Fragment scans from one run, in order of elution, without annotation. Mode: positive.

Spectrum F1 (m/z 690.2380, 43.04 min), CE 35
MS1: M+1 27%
strong (>30%): 270.1664 271.1523 288.1783 420.3255 421.2739 541.2774 559.3188
medium (5-30%): 272.2062 289.2017 384.2301 385.3229 402.2435 403.2456 422.3640 540.3032 542.3920 558.4354 560.3747

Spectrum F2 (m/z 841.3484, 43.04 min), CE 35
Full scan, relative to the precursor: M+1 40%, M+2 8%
strong (>30%): 647.3494 679.3170 684.2621 809.3591
medium (5-30%): 626.3807 648.4474 652.3227 670.1660 791.3281 810.3775
weak (<5%): 522.3108 603.3049 629.2300 643.2991 653.3003 680.3881 685.3826 823.3604

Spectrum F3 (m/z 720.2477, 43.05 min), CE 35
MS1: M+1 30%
strong (>30%): 270.1271 420.2380 570.3149 588.3190
medium (5-30%): 252.1923 271.1949 288.1339 301.1077 384.2532 402.2185 409.1970 421.3129 487.2103 571.3378 589.3113 702.3432
weak (<5%): 246.1584 469.1964

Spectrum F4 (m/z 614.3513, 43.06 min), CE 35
strong (>30%): 452.2380 547.8384 570.3065 596.5394
medium (5-30%): 233.1469 366.4529 416.0974 420.2347 434.4708 450.0204 467.3445 482.2148 494.4366 551.8365 591.0721 592.8583 595.8565 597.4550

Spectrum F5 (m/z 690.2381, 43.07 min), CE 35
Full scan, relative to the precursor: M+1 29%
strong (>30%): 270.1285 271.1424 420.2141 421.2626 541.3071 559.3362
medium (5-30%): 272.1849 288.1887 289.1312 384.2142 385.2816 402.2979 403.2854 422.3936 542.2623 558.2336 560.3594 673.4433

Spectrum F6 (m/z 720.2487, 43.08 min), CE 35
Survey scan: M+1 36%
strong (>30%): 270.1494 420.1991 570.2924 588.2880
medium (5-30%): 271.2038 288.2274 301.1013 384.2323 402.2180 409.1527 421.2916 487.1753 571.4011 589.3969 702.2849
weak (<5%): 246.1662 252.1357 403.3328

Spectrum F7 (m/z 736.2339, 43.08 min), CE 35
strong (>30%): 603.3209 604.3080
medium (5-30%): 270.9873 296.0893 314.1324 315.1542 332.1899 333.1916 411.2205 447.3250 464.2380 465.2427 602.4211
weak (<5%): 272.1114 297.2061 428.2092 466.2896 689.4128

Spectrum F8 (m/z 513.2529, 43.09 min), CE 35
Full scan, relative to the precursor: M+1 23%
strong (>30%): 469.3373 495.2144
medium (5-30%): 174.9832 320.8383 332.2206 351.2047 387.7068 388.3682 389.2000 427.4119 431.9133 448.9906 450.1537 452.8042 454.1786 468.5593 471.7420 504.2296

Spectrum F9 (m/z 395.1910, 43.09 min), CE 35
strong (>30%): 377.0654
medium (5-30%): 129.0356 147.0095 231.0606 233.0456 248.8683 333.2859 341.1506 357.2570 359.1621 367.1176 372.1556 376.2784 386.0040
weak (<5%): 215.1773 297.1915 371.1906 379.2619

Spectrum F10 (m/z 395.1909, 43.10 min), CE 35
strong (>30%): 377.0201
medium (5-30%): 146.9025 231.1517 249.1433 341.0351 349.3388 358.4362 359.1320 380.8357
weak (<5%): 127.0611 187.0339 233.1775 273.9268 291.0447 322.9723 331.1453 351.2061 386.2814

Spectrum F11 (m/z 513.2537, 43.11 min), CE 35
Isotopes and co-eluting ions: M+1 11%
strong (>30%): 388.4524 469.3890 495.2730
medium (5-30%): 156.9908 320.9132 332.3586 333.3275 337.0396 338.8271 350.9848 387.1380 389.3236 427.2822 446.6861 480.4871 481.3685 494.2862 504.2948

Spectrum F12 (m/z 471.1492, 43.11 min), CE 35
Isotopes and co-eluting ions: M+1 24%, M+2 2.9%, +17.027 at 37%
strong (>30%): 333.2289 454.2912 455.3197
medium (5-30%): 289.1863 309.1571 310.2565 320.0166 320.9470 334.2431 338.7772 343.1508 427.2986 428.3503 429.1764 435.6509 436.3631 453.5074 463.1464

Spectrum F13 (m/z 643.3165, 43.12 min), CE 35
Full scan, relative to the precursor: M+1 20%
strong (>30%): 462.4937 480.3815 481.3229 599.2696 624.6442 625.4856
medium (5-30%): 287.0705 305.2831 395.2693 437.1638 467.3986 510.3249 560.5518 583.4319 607.3892 613.3555 626.5078 628.6420

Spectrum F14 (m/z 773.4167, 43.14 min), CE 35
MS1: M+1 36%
strong (>30%): 597.2234 740.1077 755.2303
medium (5-30%): 271.9775 506.8679 593.2440 611.2514 612.4348 616.7275 673.4178 684.6390 689.4719 706.6290 712.9062 727.4183 735.3270 737.2477 751.6769

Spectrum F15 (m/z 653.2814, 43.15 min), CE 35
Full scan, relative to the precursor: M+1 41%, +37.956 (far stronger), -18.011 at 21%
strong (>30%): 634.4992 635.3708
medium (5-30%): 271.3128 477.2346 484.6929 490.3118 491.2464 520.1745 521.2824 598.3611 599.4212 608.4020 609.3876 616.5540 617.3953 624.4090 636.3437 643.6813

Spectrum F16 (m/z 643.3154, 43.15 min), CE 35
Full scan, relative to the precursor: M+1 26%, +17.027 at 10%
strong (>30%): 462.4027 480.3462 481.2789 569.0679 599.4301 624.3981 625.4197
medium (5-30%): 305.1996 319.1382 343.2916 395.2957 465.2972 466.4581 467.3857 564.1750 598.3986 607.4129 612.3547

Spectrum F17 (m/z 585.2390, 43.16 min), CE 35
strong (>30%): 409.2216 541.3640 566.7427 567.3786
medium (5-30%): 358.9319 376.9943 389.1683 406.3993 407.1352 424.8011 447.2919 465.4468 497.4663 503.4974 539.0688 540.4910 549.3589 576.1057

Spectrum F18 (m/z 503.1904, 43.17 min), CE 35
strong (>30%): 311.1271 323.2926 341.1016 485.2076
medium (5-30%): 161.0663 175.0955 216.9525 237.1180 291.1146 340.3654 350.9515 363.2671 371.2887 385.0407 441.2954 484.4312 494.4547
weak (<5%): 416.2150

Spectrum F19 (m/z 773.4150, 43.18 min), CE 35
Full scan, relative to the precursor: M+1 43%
strong (>30%): 611.4218 686.8820 719.0361 737.3039 755.3233
medium (5-30%): 367.2941 426.0624 528.4581 563.2056 571.3752 579.3485 593.3085 597.2243 640.6922 683.3120 693.4717 757.7051 758.7874

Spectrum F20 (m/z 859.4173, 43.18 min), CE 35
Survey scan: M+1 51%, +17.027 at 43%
strong (>30%): 840.4004 841.2996
medium (5-30%): 815.4469 822.4055 848.8545
weak (<5%): 301.0388 576.3677 577.3412 612.4840 613.3362 684.3193 685.4556 691.0642 709.3909 722.2559 804.4219 805.3754 823.4968

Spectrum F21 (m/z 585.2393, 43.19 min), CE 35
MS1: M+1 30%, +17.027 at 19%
strong (>30%): 409.1261 464.4168 541.3998 566.2935 567.3193
medium (5-30%): 323.1292 341.0833 377.1110 391.0842 406.3253 424.8495 453.2377 456.2304 465.4189 503.4965 523.3183 540.7245 557.2451

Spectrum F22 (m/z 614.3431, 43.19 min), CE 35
strong (>30%): 450.2350 452.2765 566.3206 570.4454 596.3464
medium (5-30%): 426.3807 434.3657 436.9323 467.2960 482.4055 493.5959 548.1017 555.1974 571.1869 577.2964 595.3072 596.9506 597.9093

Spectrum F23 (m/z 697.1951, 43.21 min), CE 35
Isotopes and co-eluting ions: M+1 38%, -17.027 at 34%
strong (>30%): 271.1580 433.0295 565.1299
medium (5-30%): 403.1722 535.0566 678.3760 679.3397
weak (<5%): 415.1438 449.2276 516.1399 520.5286 521.2490 533.1972 539.3658 567.3149 596.7883 668.5789 684.9400

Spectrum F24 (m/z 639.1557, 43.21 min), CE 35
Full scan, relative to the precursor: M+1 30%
strong (>30%): 301.0974
medium (5-30%): 286.1835 463.2394 620.3132 621.2835
weak (<5%): 603.3893

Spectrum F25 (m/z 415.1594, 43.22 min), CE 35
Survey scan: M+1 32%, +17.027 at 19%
strong (>30%): 149.0018 167.1023 397.2086
medium (5-30%): 121.0998 230.9580 252.1806 253.2287 271.1936 348.6516 369.2933 370.2908 371.2323 379.1754 396.3807 405.2896
weak (<5%): 235.1349 248.8154 406.1009

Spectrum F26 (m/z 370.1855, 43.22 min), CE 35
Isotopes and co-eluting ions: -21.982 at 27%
strong (>30%): 208.1205 249.0790 352.2068
medium (5-30%): 231.2260 325.1954 334.2520 337.3004 338.1844 342.2814 353.0517 360.7761
weak (<5%): 271.0438 279.9847 308.3083 309.1559 310.1801 326.9012 328.0933

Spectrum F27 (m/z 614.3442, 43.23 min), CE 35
strong (>30%): 596.4424
medium (5-30%): 422.2801 434.3759 437.0864 438.2188 449.1975 451.4991 527.3623 539.1339 540.6959 551.2371 553.2822 571.2940 577.3815 578.2141 595.4670 597.3083 601.3481

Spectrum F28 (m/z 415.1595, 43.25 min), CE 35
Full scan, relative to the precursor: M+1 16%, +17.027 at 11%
strong (>30%): 149.0802 167.0338
medium (5-30%): 121.0594 231.0251 252.1001 271.1288 371.2530 379.2323 396.2896 397.2121
weak (<5%): 249.0674 251.1234 253.1003 288.9469 340.9860 370.1502 378.3878 398.2234

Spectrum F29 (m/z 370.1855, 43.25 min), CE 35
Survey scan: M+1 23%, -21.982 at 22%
strong (>30%): 208.2004 249.1729 352.2904
medium (5-30%): 279.2748 339.2246 351.3233 361.3776
weak (<5%): 202.8860 274.2227 280.1750 303.3253 306.1205 324.0069 325.2014 330.7631 333.1488 337.3347 342.2173

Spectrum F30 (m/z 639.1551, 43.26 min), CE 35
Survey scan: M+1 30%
strong (>30%): 301.0841
medium (5-30%): 286.1879 463.1777 620.3194 621.3070
weak (<5%): 603.2952

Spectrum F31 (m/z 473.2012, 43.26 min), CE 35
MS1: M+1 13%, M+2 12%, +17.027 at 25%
strong (>30%): 207.1941 225.0484 429.2892 455.1156
medium (5-30%): 161.1122 189.0869 311.2353 367.1788 369.2380 387.1674 418.8313 428.5168 437.2845 454.3190
weak (<5%): 411.1288 413.4046 427.4245 456.3060

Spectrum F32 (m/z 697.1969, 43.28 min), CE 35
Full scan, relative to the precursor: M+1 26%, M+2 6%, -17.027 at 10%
strong (>30%): 271.0736 433.0776 565.1087 566.2422
medium (5-30%): 272.0826 403.2392 404.2228 434.2009 535.2256
weak (<5%): 313.2111 424.2799 521.3924 632.5114 658.1603 661.5450 679.4373 682.0712 687.9760

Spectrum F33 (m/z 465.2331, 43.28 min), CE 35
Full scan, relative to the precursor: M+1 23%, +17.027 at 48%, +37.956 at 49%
strong (>30%): 217.1189 419.0305 446.4413 447.2626
medium (5-30%): 257.2228 285.2176 303.1797 315.2379 317.2162 333.2000 383.2663 401.1097 403.4675 411.1787 420.3345 421.1583 429.3492 456.0377

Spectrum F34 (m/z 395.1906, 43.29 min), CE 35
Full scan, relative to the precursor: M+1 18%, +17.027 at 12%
strong (>30%): 378.1969
medium (5-30%): 231.2056 249.1737 264.1725 272.2303 282.0226 317.8868 324.1234 342.2972 351.9907 353.1681 359.3082 360.7321 373.2019 374.0269 377.2882 379.0973 387.0795

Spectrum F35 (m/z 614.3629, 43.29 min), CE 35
strong (>30%): 452.4332 569.9517 596.4147
medium (5-30%): 285.3065 366.2796 388.9554 412.3387 434.1979 453.3728 467.3098 482.3730 488.9903 536.3235 539.8344 560.6961 595.5158 597.7491 604.9207

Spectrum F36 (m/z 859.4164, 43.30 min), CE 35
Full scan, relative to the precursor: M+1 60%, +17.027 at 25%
strong (>30%): 301.1611 840.4062 841.4120
medium (5-30%): 572.6981 576.1645 607.3537 611.2282 612.2807 636.4503 648.6476 697.3204 768.7330 802.2394 804.4246 805.3045 811.8506 815.0020 823.5462

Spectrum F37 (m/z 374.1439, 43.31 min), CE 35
strong (>30%): 320.9730 338.9341
medium (5-30%): 126.9316 189.0868 194.9623 199.0802 217.0904 231.1039 234.7407 248.9305 266.1544 284.1366 285.2651 303.2284 320.2090 355.2230 356.2923
weak (<5%): 247.9317

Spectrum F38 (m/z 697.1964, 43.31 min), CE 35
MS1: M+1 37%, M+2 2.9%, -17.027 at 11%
strong (>30%): 271.0732 433.1068 565.1594 566.2542
medium (5-30%): 272.1149 403.1779 404.2590 434.1890 679.4466
weak (<5%): 283.1203 313.2441 356.1572 367.0725 521.3280 535.0446 676.0920 680.3713 686.7943

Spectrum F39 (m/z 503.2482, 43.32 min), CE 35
strong (>30%): 323.1927 341.2162 441.2613 485.2459
medium (5-30%): 311.0739 351.2032 413.3441 417.2672 442.8456 447.6601 455.1365 458.2758 461.3167 467.2416 475.1917 481.9818 487.7296 493.8915

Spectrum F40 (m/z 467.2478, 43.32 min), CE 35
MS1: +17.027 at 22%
strong (>30%): 305.1967 449.2712
medium (5-30%): 269.1272 270.2549 287.2400 334.4022 376.3926 377.1585 381.2722 403.2948 409.3247 421.2171 422.2982 423.2291 431.0635 436.7231 448.2196 458.1285

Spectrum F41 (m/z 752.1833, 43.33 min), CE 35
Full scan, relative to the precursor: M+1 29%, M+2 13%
strong (>30%): 620.2810
medium (5-30%): 271.1433 314.1024 332.1745 350.0639 482.1316
weak (<5%): 334.0751 428.2043 446.1507 464.2333 575.2866 602.1831 733.3306 734.4167

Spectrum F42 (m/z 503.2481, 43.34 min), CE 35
strong (>30%): 323.2833 341.2750 441.3114 485.2857
medium (5-30%): 255.1767 295.0752 311.1409 340.2970 351.0820 371.2580 397.2445 412.7694 436.8171 457.0804 458.2967 459.1737 470.0354 471.1546

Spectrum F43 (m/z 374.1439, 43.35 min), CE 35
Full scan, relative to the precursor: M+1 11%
strong (>30%): 126.9889 321.0105 339.1135
medium (5-30%): 157.0526 171.1389 189.1207 194.9629 199.0677 217.0297 231.0174 235.1283 247.8884 248.9899 266.0743 284.2492 303.0672 355.1871 356.2430

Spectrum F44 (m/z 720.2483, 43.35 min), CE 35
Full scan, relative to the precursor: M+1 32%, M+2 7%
strong (>30%): 270.1521 271.1490 420.2853 421.2680 571.3380 589.2775
medium (5-30%): 288.1977 289.1652 301.1497 302.2151 384.2223 385.2264 402.2412 403.2960 570.4360 572.2517 588.3389 590.3127

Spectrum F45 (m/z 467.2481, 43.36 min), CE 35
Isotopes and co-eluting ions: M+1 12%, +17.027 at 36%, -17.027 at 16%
strong (>30%): 287.2375 305.2308 448.3791 449.2838
medium (5-30%): 216.8422 251.0772 269.1342 302.1904 316.6671 334.7025 365.0478 397.3387 406.3385 420.4419 423.1364 431.2620 439.1534 457.8286

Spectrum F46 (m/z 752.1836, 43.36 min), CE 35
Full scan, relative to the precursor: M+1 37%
strong (>30%): 620.2674
medium (5-30%): 271.0561 332.1721 350.1291 482.2111
weak (<5%): 314.1865 428.1973 446.2214 464.1816 602.2320 733.4454

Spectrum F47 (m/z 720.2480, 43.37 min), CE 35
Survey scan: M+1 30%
strong (>30%): 270.2133 271.1824 420.2781 421.2711 571.3062 589.3000
medium (5-30%): 288.1782 289.1873 301.1391 302.1477 384.2569 385.3296 402.2309 403.2385 570.4018 572.3187 588.3223 590.3240

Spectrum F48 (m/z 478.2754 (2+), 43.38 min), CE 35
strong (>30%): 397.2827 419.9579 433.9333 559.3440
medium (5-30%): 377.4385 398.3994 442.2801 560.3743 656.4120 680.5396
weak (<5%): 274.1631 300.2002 356.3087 373.4177 385.3521 531.3770 583.3904 810.5090

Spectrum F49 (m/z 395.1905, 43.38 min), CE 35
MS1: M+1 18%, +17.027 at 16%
strong (>30%): 378.0559 387.1231
medium (5-30%): 250.1488 251.2454 266.0171 292.2393 294.2379 308.1971 310.2424 329.9863 343.0358 350.2153 352.0655 360.3670 361.0685 377.3187 378.7915 381.1129

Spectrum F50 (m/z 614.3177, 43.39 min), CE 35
strong (>30%): 434.2773 549.4702 569.3774 570.3974 593.1104 595.4750 596.3997
medium (5-30%): 308.2549 345.1809 425.0569 438.1891 451.2974 452.9479 467.9822 533.1532 568.0274 586.9099 597.3485

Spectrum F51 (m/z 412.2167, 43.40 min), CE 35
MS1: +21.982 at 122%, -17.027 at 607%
strong (>30%): 393.2938 394.3839 395.1651
medium (5-30%): 178.9608 230.9190 232.9590 249.1822 272.1675 326.2427 331.2863 351.0576 353.2677 358.8388 375.7290 376.8629 384.3776 402.8153 403.7053

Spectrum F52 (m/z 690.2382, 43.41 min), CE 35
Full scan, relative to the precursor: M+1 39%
strong (>30%): 270.1124 288.2330 420.2604 558.2203
medium (5-30%): 271.0196 384.2113 402.1353 540.3275
weak (<5%): 252.2189 403.2571 475.2226 600.3365 672.5355

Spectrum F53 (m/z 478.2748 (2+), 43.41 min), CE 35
strong (>30%): 397.3069 419.9745 433.9600 559.3535
medium (5-30%): 398.4445 442.2365 560.3231 680.3796
weak (<5%): 373.2613 377.4306 411.7753 443.3730 460.3712 656.4672 681.6070 682.4389 810.7119 866.5068

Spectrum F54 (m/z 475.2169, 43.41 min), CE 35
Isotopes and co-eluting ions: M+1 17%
strong (>30%): 209.1425 227.0977 395.2937 413.1084 439.0489 457.2522
medium (5-30%): 173.1367 191.1428 389.1903 420.9063 430.3470 456.4291 465.6599
weak (<5%): 231.0405 299.2897 313.3375 431.2755 437.8985

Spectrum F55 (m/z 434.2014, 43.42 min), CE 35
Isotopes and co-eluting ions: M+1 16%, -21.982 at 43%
strong (>30%): 367.1381 415.1516 416.1934
medium (5-30%): 151.0940 271.0961 313.0938 314.1008 337.1645 368.2208 379.1397 380.1851 389.1056 390.1717 397.1006 398.2867 398.9887 411.7730 419.8724

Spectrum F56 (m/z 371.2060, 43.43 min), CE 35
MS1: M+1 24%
strong (>30%): 209.1697 327.2494 353.3024
medium (5-30%): 132.9252 189.0543 208.1826 268.3133 281.2231 297.3538 306.9113 311.2713 312.2448 328.3555 335.1991 339.1198 341.2821 361.7300 362.3878

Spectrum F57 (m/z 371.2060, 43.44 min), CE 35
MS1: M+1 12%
strong (>30%): 209.1651 311.0439 327.2251 335.1710 339.2382 353.2376
medium (5-30%): 133.1026 191.1239 210.0930 217.1760 242.2139 267.1234 287.0739 295.2217 298.2321 325.2357 343.0827 351.3005

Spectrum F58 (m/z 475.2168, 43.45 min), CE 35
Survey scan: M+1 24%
strong (>30%): 209.1622 227.1221 395.1784 413.2687 439.0414 456.5265 457.3037
medium (5-30%): 173.1909 191.1637 313.2717 317.2644 421.1529 430.3068 431.1144
weak (<5%): 149.0388 208.2234 294.1215 295.2160

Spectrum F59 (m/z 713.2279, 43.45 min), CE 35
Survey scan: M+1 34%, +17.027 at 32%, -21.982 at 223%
strong (>30%): 581.0646 676.6511 680.2102 694.3417 695.4017
medium (5-30%): 333.2359 495.2932 550.7870 551.4512 572.4726 588.1797 646.8047 648.9871 651.4737 657.5322 658.7875 662.2502 681.6472

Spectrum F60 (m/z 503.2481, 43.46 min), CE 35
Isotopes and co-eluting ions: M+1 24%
strong (>30%): 438.3414 444.4964 486.2750
medium (5-30%): 289.2601 309.3328 312.1046 319.2459 364.3294 371.4150 372.4190 375.1437 384.2422 400.2761 412.2487 442.1488 445.4555 458.3272 459.3263

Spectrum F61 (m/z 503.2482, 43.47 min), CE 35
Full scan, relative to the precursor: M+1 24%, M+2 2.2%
strong (>30%): 357.2427 459.1532 486.3969
medium (5-30%): 335.2112 342.2227 372.2387 375.1628 387.8293 414.1273 430.0573 432.2399 439.7167 441.2013 442.0628 460.2859 468.3010 487.7476 495.4452

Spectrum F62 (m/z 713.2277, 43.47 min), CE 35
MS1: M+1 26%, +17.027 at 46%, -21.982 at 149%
strong (>30%): 680.3814 694.4042 695.4418 696.9387
medium (5-30%): 333.1248 343.2947 491.1125 549.7636 551.5440 555.2447 567.3465 581.1956 584.3020 623.8010 673.5338 676.3381 677.6003 703.9742

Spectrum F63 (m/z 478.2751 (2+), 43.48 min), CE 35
strong (>30%): 397.3131 434.0305 559.3144
medium (5-30%): 377.5050 398.3388 419.7937 420.5061 442.2712 443.3638 560.3712 583.4816 680.3984
weak (<5%): 300.2011 363.1411 385.4135 434.9365 460.2328 656.4536

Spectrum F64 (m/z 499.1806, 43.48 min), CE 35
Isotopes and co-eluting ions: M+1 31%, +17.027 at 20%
strong (>30%): 455.0861 480.4093 481.3791
medium (5-30%): 285.0487 313.3269 314.1821 331.1797 357.4375 367.3979 411.3161 412.2006 433.9604 452.2467 453.4117 463.4779 470.3242 471.2628 489.6680

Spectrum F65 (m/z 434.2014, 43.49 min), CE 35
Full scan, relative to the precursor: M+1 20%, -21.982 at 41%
strong (>30%): 398.9764 415.1667 416.1761
medium (5-30%): 132.9644 151.0701 226.9962 230.8191 248.9138 313.2275 337.0904 367.1244 368.1865 379.1529 380.1790 389.2278 397.1507 398.1036 420.0067

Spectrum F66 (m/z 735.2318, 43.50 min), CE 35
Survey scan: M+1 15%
strong (>30%): 651.2026 652.1755 690.3246 691.3417
medium (5-30%): 602.3421 716.2554 717.2597
weak (<5%): 420.1976 421.1703 434.3090 464.3377 520.2078 558.3281 565.1558 603.3964

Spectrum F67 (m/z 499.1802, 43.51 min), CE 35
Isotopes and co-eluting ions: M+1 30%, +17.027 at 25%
strong (>30%): 480.3327 481.3201
medium (5-30%): 303.2231 303.9919 367.4189 412.3841 435.2824 452.2483 453.0755 453.6985 455.3588 462.3121 463.3324 469.3769 491.2271
weak (<5%): 215.9582 395.4325 482.8858

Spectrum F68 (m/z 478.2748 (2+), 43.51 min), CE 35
strong (>30%): 397.3045 419.9737 433.9817 559.3719
medium (5-30%): 373.3209 398.2868 434.9253 442.2939 560.3735 680.4490
weak (<5%): 159.1254 274.2314 300.1707 385.4511 420.8951 443.2703 583.4131 656.5095

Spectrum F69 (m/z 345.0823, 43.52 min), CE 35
strong (>30%): 241.0601
weak (<5%): 271.0973

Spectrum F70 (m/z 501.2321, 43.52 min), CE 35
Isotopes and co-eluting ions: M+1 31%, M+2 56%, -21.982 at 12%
strong (>30%): 236.1082 264.2336 457.3378 483.2813
medium (5-30%): 325.2258 335.2581 337.7716 350.3914 368.9728 391.3379 394.8583 414.4881 415.3219 420.8150 441.1157 455.3533 456.0825 482.4164

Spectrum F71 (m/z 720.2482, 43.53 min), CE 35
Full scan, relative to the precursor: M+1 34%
strong (>30%): 270.1992 420.2736 570.2766 588.2617
medium (5-30%): 252.0674 288.2021 301.1142 384.2906 402.2657 409.2597 487.2729 702.3198
weak (<5%): 246.1676 286.1504 343.2451 469.2163 505.2253 552.4523

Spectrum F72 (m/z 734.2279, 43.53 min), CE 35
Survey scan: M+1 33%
strong (>30%): 651.2117 690.2845
medium (5-30%): 716.1609
weak (<5%): 271.1047 288.2053 420.2867 519.2534

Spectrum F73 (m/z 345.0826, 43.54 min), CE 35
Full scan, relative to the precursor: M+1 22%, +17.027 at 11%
strong (>30%): 241.0624
weak (<5%): 271.2009

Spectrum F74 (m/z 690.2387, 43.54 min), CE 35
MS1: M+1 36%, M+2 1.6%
strong (>30%): 270.0951 288.2068 420.2280 558.2545 559.3032
medium (5-30%): 252.1677 271.1403 289.2750 384.2068 402.2373 403.2981 421.2811 540.2573 541.3148 672.2254
weak (<5%): 246.1963 379.2173 457.2025

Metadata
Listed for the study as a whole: Petroselinum crispum, blank sample
MS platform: LTQ-FT (Thermo Fisher Scientific)
This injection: treatment: cultivation shelf grown; cultivar: Paramount; tissue: shoot; organism: Petroselinum crispum
Data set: LC-MS analysis of parsley
Accession: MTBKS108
